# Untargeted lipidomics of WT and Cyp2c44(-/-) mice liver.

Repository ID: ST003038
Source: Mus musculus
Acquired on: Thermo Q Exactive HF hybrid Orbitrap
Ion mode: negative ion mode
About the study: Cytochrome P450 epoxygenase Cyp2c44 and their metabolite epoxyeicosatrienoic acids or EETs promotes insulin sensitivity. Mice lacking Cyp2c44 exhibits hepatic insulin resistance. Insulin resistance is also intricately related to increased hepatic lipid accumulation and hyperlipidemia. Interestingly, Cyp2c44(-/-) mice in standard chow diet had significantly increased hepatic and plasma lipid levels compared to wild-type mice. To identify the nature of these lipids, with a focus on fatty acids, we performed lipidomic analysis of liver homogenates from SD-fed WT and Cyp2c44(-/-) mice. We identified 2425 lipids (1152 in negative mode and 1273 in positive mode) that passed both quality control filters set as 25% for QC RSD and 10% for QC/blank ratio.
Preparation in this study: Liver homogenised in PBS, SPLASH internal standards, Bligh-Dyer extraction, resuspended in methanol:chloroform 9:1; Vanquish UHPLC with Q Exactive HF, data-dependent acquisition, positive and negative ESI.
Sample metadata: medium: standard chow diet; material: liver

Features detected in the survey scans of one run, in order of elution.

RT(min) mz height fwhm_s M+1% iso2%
8.04 575.4316 7.3e5 6 36 -
8.04 218.6410 6.8e5 5 - -
8.04 218.6478 4.3e5 5 - -
8.04 218.8917 3.7e5 5 - -
8.04 1599.0662 3.0e5 5 - -
8.04 218.8985 2.2e5 5 - -
8.04 815.5373 1.8e5 7 - -
8.04 679.4782 9.9e4 14 - -
8.04 928.5700 9.3e4 7 - -
8.04 239.1290 8.4e4 33 - -
8.06 870.5873 9.6e5 5 49 -
8.06 828.5774 6.2e5 5 49 -
8.06 591.5357 3.8e5 9 42 -
8.06 884.5820 1.6e5 10 - -
8.06 714.4530 1.5e5 12 - -
8.06 693.4558 1.3e5 17 - -
8.06 740.4897 1.1e5 8 - -
8.08 1590.0536 6.5e5 6 94 -
8.08 952.2344 5.1e5 5 - -
8.08 872.5453 4.4e5 6 58 -
8.08 813.5527 3.6e5 8 - -
8.08 1524.0011 3.2e5 3 - -
8.08 870.5258 3.0e5 9 45 -
8.08 499.3797 2.8e5 6 - -
8.08 647.5980 2.0e5 19 - -
8.08 533.4581 9.1e4 14 - -
8.08 795.6727 8.9e4 14 - -
8.09 797.5356 1.1e6 6 - -
8.09 635.5619 1.1e6 8 46 -
8.09 697.4537 1.0e6 6 46 11
8.09 523.5098 8.0e5 4 39 -
8.09 1586.0454 7.0e5 4 84 49
8.09 727.4647 5.9e5 4 35 -
8.09 828.4799 5.7e5 7 32 -
8.09 1540.0398 5.5e5 3 79 -
8.09 1564.0387 3.8e5 6 101 -
8.09 621.4375 3.2e5 4 36 -
8.09 845.5174 2.9e5 4 - -
8.09 622.5500 2.0e5 7 - -
8.09 559.4719 1.7e5 13 - -
8.09 890.5541 1.4e5 12 87 -
8.09 707.6191 1.3e5 31 62 -
8.09 603.5357 1.1e5 9 - -
8.09 791.6768 9.3e4 16 - -
8.09 223.1341 9.3e4 27 - -
8.09 564.5076 9.1e4 6 - -
8.09 233.1547 9.0e4 22 - -
8.09 752.6515 7.7e4 14 - -
8.11 201.6255 6.8e5 4 - -
8.11 830.5340 6.5e5 6 57 -
8.11 1595.0127 5.6e5 4 61 -
8.11 343.2282 5.0e5 7 - -
8.11 904.6030 5.0e5 4 - -
8.11 201.6316 4.7e5 4 - -
8.11 201.8763 3.3e5 4 - -
8.11 719.4669 3.1e5 4 - -
8.11 1151.7092 2.9e5 7 - -
8.11 748.5147 2.7e5 4 - -
8.11 711.4742 2.2e5 9 - -
8.11 844.5732 1.9e5 4 - -
8.11 665.6062 1.4e5 10 - -
8.11 705.6400 1.3e5 16 - -
8.11 807.6716 1.3e5 23 - -
8.11 675.5935 1.2e5 17 - -
8.11 777.6616 1.0e5 28 - -
8.11 225.1134 9.9e4 32 - -
8.11 689.6088 9.4e4 11 - -
8.11 723.6133 8.9e4 17 - -
8.11 767.6408 8.1e4 17 - -
8.13 632.4928 1.0e6 6 45 -
8.13 782.5358 8.7e5 5 60 17
8.13 1574.0236 6.8e5 7 - -
8.13 808.5446 3.6e5 9 - -
8.13 721.6349 3.4e5 6 45 -
8.13 593.5511 1.7e5 14 35 -
8.13 679.6219 1.4e5 6 - -
8.13 779.6403 1.2e5 12 - -
8.13 519.4781 1.2e5 8 - -
8.13 681.6018 1.0e5 20 - -
8.13 763.6447 1.0e5 10 - -
8.13 703.6248 1.0e5 17 - -
8.13 775.6454 8.4e4 8 - -
8.13 720.6236 7.9e4 22 - -
8.15 847.5318 9.1e5 7 - -
8.15 918.5463 5.0e5 6 54 -
8.15 212.6411 4.6e5 5 - -
8.15 617.5512 3.3e5 5 40 -
8.15 212.6476 3.1e5 5 - -
8.15 834.5653 2.5e5 6 61 -
8.15 926.5919 2.2e5 7 - -
8.15 912.5736 1.1e5 7 - -
8.15 793.6568 9.4e4 20 - -
8.15 750.6348 8.2e4 14 - -
8.17 425.4005 7.6e5 8 27 -
8.17 765.5239 3.4e5 9 - -
8.17 593.5156 2.7e5 9 33 -
8.17 300.9665 2.3e5 12 - -
8.17 200.1432 2.1e5 7 - -
8.17 206.3938 9.5e4 8 - -
8.17 200.3938 9.2e4 7 - -
8.19 214.3806 1.0e6 5 - -
8.19 1580.0902 8.6e5 6 85 105
8.19 605.5512 6.5e5 12 54 -
8.19 214.6314 5.0e5 5 - -
8.19 1516.0385 4.9e5 6 71 -
8.19 214.3872 4.8e5 5 - -
8.19 206.1373 4.3e5 5 - -
8.19 220.8843 3.4e5 6 - -
8.19 1556.0900 3.4e5 6 95 57
8.19 200.1373 3.1e5 7 - -
8.19 649.5773 3.0e5 11 46 -
8.19 815.5283 2.9e5 10 - -
8.19 749.5441 2.8e5 5 - -
8.19 214.6379 2.5e5 6 - -
8.19 925.5069 2.3e5 5 45 -
8.19 206.3881 2.3e5 7 - -
8.19 877.0463 2.2e5 7 - -
8.19 206.1434 2.2e5 6 - -
8.19 221.1352 1.7e5 5 - -
8.19 825.6408 1.7e5 7 - -
8.19 220.8912 1.6e5 6 - -
8.19 200.3883 1.5e5 7 - -
8.19 661.4699 9.2e4 5 - -
8.19 793.6920 8.8e4 9 - -
8.19 779.6780 7.6e4 17 - -
8.21 794.5342 1.0e6 6 - -
8.21 295.2284 8.7e5 6 20 -
8.21 1542.0539 6.0e5 8 90 -
8.21 695.4663 5.1e5 5 - -
8.21 535.5100 4.6e5 7 39 -
8.21 319.2284 1.7e5 6 - -
8.21 751.6452 1.3e5 15 - -
8.21 709.4534 1.3e5 7 - -
8.21 405.3008 1.2e5 7 - -
8.21 619.4566 8.6e4 6 - -
8.23 770.5050 8.4e5 5 - -
8.23 909.5507 6.9e5 6 50 -
8.23 206.6410 6.7e5 5 - -
8.23 816.5327 6.6e5 3 48 -
8.23 1518.0523 5.6e5 9 75 -
8.23 623.5615 4.1e5 6 39 -
8.23 206.6472 3.9e5 5 - -
8.23 677.6081 3.4e5 7 - -
8.23 780.5221 3.2e5 5 - -
8.23 693.6034 2.9e5 25 56 -
8.23 902.5901 2.8e5 5 - -
8.23 766.5375 2.4e5 7 - -
8.23 821.6833 2.1e5 3 - -
8.23 633.5812 2.1e5 5 - -
8.23 691.6617 1.6e5 6 - -
8.23 735.6513 1.3e5 12 - -
8.23 761.6680 8.7e4 18 - -
8.25 895.5393 7.5e5 4 - -
8.25 621.5819 6.7e5 4 40 -
8.25 866.5930 5.6e5 3 - -
8.25 439.4160 5.6e5 7 - -
8.25 1564.0586 4.4e5 3 - -
8.25 663.5938 3.5e5 15 49 -
8.25 637.5764 2.8e5 4 38 -
8.25 744.4987 2.1e5 8 - -
8.25 691.6247 1.9e5 5 - -
8.25 648.6015 1.3e5 15 - -
8.25 740.5221 1.3e5 6 - -
8.25 686.4769 1.3e5 6 - -
8.27 1588.0593 5.3e5 4 83 70
8.27 919.5507 4.7e5 10 - -
8.27 585.3292 2.5e5 3 - -
8.27 1554.0653 2.1e5 10 87 -
8.27 586.3303 1.8e5 5 - -
8.27 631.3338 1.5e5 5 - -
8.27 547.5101 9.2e4 9 - -
8.29 850.7141 3.2e5 7 - -
8.32 212.6414 1.1e6 7 - -
8.32 840.5333 6.9e5 7 58 -
8.32 212.6478 6.2e5 7 28 -
8.32 212.8920 5.4e5 7 - -
8.32 212.8985 3.2e5 7 - -
8.32 1551.0603 1.2e5 7 - -
8.32 1553.0725 7.8e4 5 - -
8.34 771.5191 1.0e6 5 68 -
8.34 902.5923 8.2e5 5 59 -
8.34 579.5359 8.0e5 5 46 -
8.34 918.5483 8.0e5 8 - -
8.34 549.5257 8.0e5 7 47 -
8.34 838.5619 6.8e5 3 - -
8.34 1568.0719 6.1e5 9 95 -
8.34 719.4659 4.4e5 6 41 -
8.34 1542.0521 4.4e5 5 102 -
8.34 758.4994 4.2e5 4 46 -
8.34 1594.1031 3.9e5 4 93 87
8.34 770.5134 3.6e5 4 - -
8.34 824.5462 3.3e5 5 - -
8.34 821.5176 3.1e5 5 - -
8.34 797.5353 2.1e5 5 - -
8.36 751.5115 6.9e5 5 - -
8.36 724.4926 5.8e5 3 - -
8.36 677.6080 5.0e5 5 52 -
8.36 1520.0685 4.6e5 5 - -
8.36 836.5824 4.3e5 5 - -
8.36 602.4825 4.1e5 3 - -
8.36 897.5497 3.9e5 3 - -
8.36 776.5211 3.6e5 5 50 -
8.36 607.5670 3.6e5 3 41 -
8.36 840.5744 3.2e5 6 - -
8.36 619.5670 2.9e5 5 - -
8.36 744.4983 2.9e5 5 - -
8.36 920.5591 2.4e5 6 - -
8.36 810.5657 2.4e5 7 - -
8.36 439.4161 2.3e5 6 - -
8.36 852.6672 2.1e5 8 - -
8.36 647.5980 2.1e5 5 - -
8.36 621.5817 1.9e5 3 - -
8.36 663.5936 1.9e5 3 - -
8.36 782.5346 1.9e5 6 - -
8.36 453.4322 1.4e5 3 - -
8.36 551.5409 1.2e5 7 - -
8.36 201.0770 1.2e5 5 - -
8.36 691.6243 1.0e5 6 - -
8.36 763.6835 7.8e4 9 - -
8.36 1532.0743 7.5e4 4 93 -
8.38 894.5469 6.4e5 6 54 -
8.38 213.1438 3.0e5 9 - -
8.38 563.5414 1.9e5 4 34 -
8.38 852.6483 1.8e5 8 - -
8.38 846.4210 1.8e5 8 - -
8.38 213.3957 1.5e5 6 - -
8.38 870.5870 1.1e5 4 - -
8.40 206.8920 5.8e5 6 - -
8.40 206.6475 5.6e5 6 14 -
8.40 766.5342 2.8e5 4 - -
8.40 206.8982 2.7e5 6 - -
8.42 740.5474 1.1e6 5 41 -
8.42 818.5350 1.0e6 5 52 -
8.42 695.4669 1.7e5 4 - -
8.44 1552.0380 1.0e6 4 99 52
8.44 1584.1231 6.6e5 5 80 -
8.44 750.5332 4.9e5 4 - -
8.44 1494.0566 4.6e5 5 96 -
8.44 757.3039 3.3e5 4 - -
8.44 763.4302 2.9e5 8 - -
8.44 832.5469 2.5e5 7 - -
8.44 1582.0911 2.3e5 7 - -
8.44 763.5754 2.0e5 5 - -
8.44 763.4466 1.8e5 7 - -
8.44 758.2914 1.5e5 7 - -
8.44 928.6101 1.2e5 8 - -
8.44 732.4971 8.9e4 7 - -
8.46 848.5445 6.0e5 4 - -
8.46 796.5134 3.4e5 6 - -
8.46 685.4810 2.4e5 5 - -
8.46 876.5023 1.6e5 8 - -
8.46 862.5969 1.1e5 6 - -
8.48 794.5355 8.1e5 3 45 -
8.48 200.6412 6.2e5 7 - -
8.48 1505.1305 4.2e5 3 83 -
8.48 200.6471 4.1e5 7 - -
8.48 1593.0955 4.0e5 3 52 -
8.48 792.5313 4.0e5 6 - -
8.48 796.5500 3.7e5 5 - -
8.48 200.8919 3.0e5 7 - -
8.48 870.5490 2.9e5 8 - -
8.48 1599.0467 2.0e5 3 - -
8.50 580.4944 8.0e5 5 41 -
8.52 892.1344 4.5e5 6 - -
8.52 796.9412 3.5e5 6 - -
8.52 808.2408 3.2e5 7 45 -
8.52 767.7669 2.5e5 6 - -
8.52 893.1498 2.5e5 4 - -
8.52 797.9349 1.7e5 6 - -
8.52 783.0454 8.3e4 7 - -
8.54 1528.0359 1.1e6 5 85 55
8.54 221.3882 7.9e5 6 - -
8.54 221.3952 5.1e5 6 - -
8.54 879.0351 4.8e5 4 - -
8.54 221.6390 3.9e5 6 - -
8.54 1555.0558 2.5e5 4 - -
8.54 221.6459 2.4e5 6 - -
8.54 837.5876 1.0e5 5 - -
8.55 1523.0843 9.0e5 9 50 -
8.55 1502.0234 8.0e5 4 90 -
8.55 1496.0701 6.4e5 4 94 42
8.55 720.4982 3.4e5 4 43 -
8.55 1578.0635 1.2e5 4 - -
8.57 1572.1020 1.0e6 4 106 95
8.57 904.6070 7.9e5 5 52 -
8.57 1478.0236 4.3e5 6 - -
8.57 1534.0881 1.9e5 6 - -
8.57 661.6142 1.2e5 6 - -
8.59 838.5974 1.1e6 5 54 -
8.59 837.5475 9.0e5 10 38 -
8.59 1598.1180 7.4e5 5 84 -
8.59 219.6488 5.0e5 4 16 -
8.59 202.6333 3.1e5 4 - -
8.59 219.6556 3.1e5 4 - -
8.59 879.4954 2.7e5 4 - -
8.59 868.5644 2.7e5 4 - -
8.59 219.8996 2.7e5 4 - -
8.59 202.6393 2.2e5 5 - -
8.59 1582.1185 2.2e5 4 - -
8.59 946.5809 2.1e5 4 - -
8.59 1454.0272 2.0e5 4 - -
8.59 219.9063 1.6e5 4 - -
8.59 202.8842 1.6e5 5 - -
8.59 202.8898 1.0e5 5 - -
8.61 591.5722 1.1e6 5 35 9
8.61 873.5497 7.0e5 3 46 -
8.61 688.4930 6.7e5 5 30 -
8.61 796.5525 3.5e5 4 - -
8.61 672.5234 3.4e5 4 34 -
8.61 215.3884 1.9e5 4 - -
8.61 885.0897 1.2e5 9 - -
8.62 824.5458 1.2e6 5 - -
8.62 812.5814 1.1e6 5 46 -
8.62 1480.0385 7.3e5 4 102 -
8.62 221.8919 5.8e5 5 - -
8.62 300.9675 5.3e5 6 - -
8.62 875.5910 5.1e5 4 - -
8.62 1483.0542 4.6e5 4 - -
8.62 221.8989 4.0e5 5 - -
8.62 906.6202 1.9e5 6 - -
8.62 734.5106 1.5e5 7 - -
8.62 283.1918 1.2e5 5 - -
8.64 808.5490 4.7e5 3 - -
8.64 1507.0576 3.9e5 5 60 -
8.64 1513.1068 3.0e5 4 - -
8.64 898.6179 2.5e5 5 - -
8.64 719.6580 2.4e5 5 - -
8.64 866.5928 2.0e5 9 - -
8.64 1490.0542 1.6e5 5 - -
8.64 481.4630 9.5e4 10 - -
8.66 842.5932 1.0e6 5 46 16
8.66 922.5793 5.0e5 5 46 -
8.66 892.6074 4.4e5 8 - -
8.66 846.5653 2.3e5 5 - -
8.68 213.6490 8.7e5 5 - -
8.68 213.6555 5.4e5 5 - -
8.68 213.8997 4.4e5 5 - -
8.68 213.9061 2.8e5 5 - -
8.70 1588.1518 4.7e5 6 94 -
8.70 201.1450 4.7e5 6 - -
8.70 201.1509 3.3e5 6 13 -
8.70 201.3958 2.2e5 6 - -
8.70 805.6679 2.2e5 5 - -
8.70 872.5627 2.2e5 5 - -
8.70 1484.0983 1.7e5 4 - -
8.70 201.4017 1.5e5 6 - -
8.70 862.5986 9.7e4 5 - -
8.72 893.6097 2.2e5 8 - -
8.76 913.5822 1.1e6 7 50 18
8.76 207.6487 5.7e5 5 - -
8.76 1526.1122 4.7e5 12 84 -
8.76 207.6550 4.0e5 5 - -
8.76 207.8995 2.9e5 5 - -
8.76 820.5605 2.8e5 5 - -
8.76 864.6131 2.7e5 6 - -
8.76 207.9057 2.0e5 6 - -
8.78 1558.0881 1.1e6 5 94 80
8.78 880.6088 8.5e5 5 49 -
8.78 698.5140 7.1e5 5 - -
8.78 801.6122 3.3e5 4 35 -
8.78 725.5324 2.7e5 10 - -
8.78 827.6252 1.6e5 4 - -
8.78 762.5439 1.4e5 5 - -
8.78 1502.1163 1.4e5 6 - -
8.80 838.5598 9.8e5 8 52 -
8.80 863.5661 7.1e5 6 56 -
8.80 608.5264 7.1e5 4 42 -
8.80 736.5291 6.2e5 7 63 -
8.80 650.4965 3.8e5 4 - -
8.80 837.5513 2.9e5 4 - -
8.80 572.4807 2.2e5 6 - -
8.80 536.5055 1.2e5 4 - -
8.80 214.1529 1.1e5 4 - -
8.80 853.6430 1.0e5 4 - -
8.80 1408.0509 1.0e5 5 - -
8.82 889.5807 8.5e5 5 54 -
8.82 801.5650 5.7e5 4 - -
8.82 880.5316 3.2e5 4 - -
8.82 1572.1038 2.2e5 7 76 49
8.82 800.5611 1.9e5 4 - -
8.82 838.5982 1.8e5 4 - -
8.82 300.9605 1.6e5 14 - -
8.82 1592.1641 9.2e4 8 - -
8.83 690.5081 7.6e5 5 47 -
8.83 1543.0916 6.3e5 3 54 31
8.83 814.5605 4.5e5 7 44 -
8.83 1540.1278 3.0e5 7 92 -
8.83 703.6621 2.6e5 13 57 -
8.83 932.6420 1.3e5 4 - -
8.83 916.5972 1.3e5 8 - -
8.83 1435.0636 1.2e5 4 - -
8.85 1518.0882 5.1e5 4 101 -
8.85 1516.1345 3.8e5 4 - -
8.85 1454.8750 3.5e5 5 81 45
8.85 866.6306 1.5e5 10 - -
8.87 1538.1055 7.1e5 7 - -
8.87 810.5306 3.4e5 21 51 -
8.87 631.6032 2.8e5 7 - -
8.87 1562.1111 2.7e5 9 109 -
8.87 738.5429 2.3e5 8 - -
